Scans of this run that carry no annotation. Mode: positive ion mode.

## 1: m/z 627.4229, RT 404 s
[
124.0497 [10]
137.0561 [8]
147.1141 [9]
154.0604 [8]
163.0275 [7]
298.2603 [8]
331.9683 [8]
357.2745 [8]
371.1838 [8]
377.1921 [8]
398.9601 [7]
455.2291 [7]
624.0305 [24]
627.4240 [100]
]

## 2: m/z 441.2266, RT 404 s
[
93.0654 [64]
117.0586 [66]
123.0428 [75]
135.0804 [91]
175.1147 [66]
179.0669 [66]
202.2152 [73]
235.0993 [64]
259.1329 [64]
285.1266 [73]
295.1743 [66]
302.1518 [100]
386.2951 [82]
441.2269 [73]
]

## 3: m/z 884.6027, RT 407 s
[
136.0435 [48]
321.2607 [23]
339.2694 [59]
340.2719 [31]
471.3326 [24]
474.3050 [100]
475.3115 [15]
476.3116 [15]
492.3213 [31]
493.3194 [20]
510.3205 [23]
511.3257 [20]
827.6277 [19]
845.6467 [18]
]

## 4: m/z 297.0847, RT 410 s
[
86.1013 [13]
95.0849 [14]
144.0950 [15]
179.0721 [14]
181.0825 [14]
191.0840 [18]
221.1198 [13]
225.0530 [21]
226.0481 [14]
265.0244 [36]
266.0229 [17]
281.0532 [100]
283.0437 [37]
285.0329 [15]
]

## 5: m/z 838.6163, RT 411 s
[
90.0535 [13]
149.1352 [6]
161.1305 [4]
172.0999 [8]
175.1489 [5]
201.1653 [4]
215.1853 [5]
321.2610 [6]
339.2715 [22]
340.2747 [9]
357.2818 [12]
428.3168 [100]
429.3203 [34]
430.3256 [5]
]

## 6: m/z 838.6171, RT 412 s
[
90.0532 [18]
107.0858 [5]
121.1025 [5]
172.0986 [4]
175.1502 [8]
177.1314 [7]
215.1808 [4]
321.2617 [6]
339.2697 [16]
357.2792 [12]
427.2458 [4]
428.3167 [100]
429.3217 [26]
430.3264 [6]
]

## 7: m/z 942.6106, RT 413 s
[
122.0260 [9]
201.1630 [8]
321.2601 [25]
322.2616 [11]
339.2717 [100]
340.2760 [23]
442.2762 [28]
443.2835 [13]
460.2901 [82]
461.2898 [12]
462.2899 [9]
798.5498 [31]
799.5523 [22]
816.5657 [12]
]

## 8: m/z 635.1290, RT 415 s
[
84.0621 [5]
95.0503 [7]
199.1596 [5]
216.1814 [6]
283.2712 [6]
321.2603 [6]
347.1613 [6]
574.2969 [6]
589.3729 [5]
632.1714 [9]
633.1734 [6]
633.4196 [8]
633.4735 [10]
635.1217 [100]
]

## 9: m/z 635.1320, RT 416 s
[
150.1346 [6]
174.0643 [6]
221.1545 [5]
227.1896 [5]
232.0578 [7]
305.2474 [7]
311.3051 [13]
337.1420 [7]
339.2729 [10]
411.2578 [6]
441.4173 [5]
507.2997 [5]
633.4205 [15]
635.1309 [100]
]

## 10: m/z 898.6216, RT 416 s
[
104.0514 [6]
150.0597 [41]
175.1490 [4]
201.1665 [6]
215.1822 [5]
232.1054 [5]
321.2611 [12]
326.1820 [4]
339.2717 [33]
340.2745 [7]
357.2825 [7]
488.3216 [100]
489.3246 [29]
490.3250 [9]
]

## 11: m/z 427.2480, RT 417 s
[
83.0588 [11]
120.0844 [8]
123.1145 [10]
127.1095 [11]
158.9628 [10]
167.1071 [27]
171.0074 [12]
184.8923 [13]
189.0164 [22]
301.1439 [75]
302.1443 [15]
315.1241 [46]
425.2867 [64]
427.2457 [100]
]

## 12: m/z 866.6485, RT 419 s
[
118.0861 [23]
161.1354 [4]
200.1311 [8]
201.1659 [9]
215.1804 [4]
321.2606 [7]
339.2722 [20]
340.2737 [5]
357.2812 [7]
454.3322 [9]
455.3352 [6]
456.3495 [100]
457.3543 [29]
458.3538 [6]
]

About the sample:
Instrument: maXis
Material: synthetic conjugated bile acid mixture (bile acids CA, CDCA, DCA, HDCA, UDCA, muricholic acids with amino acids)
Method: maXis Q-ToF LC-MS/MS
Run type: standard
Data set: Synthetic Conjugated Bile Acid Mixtures qtof
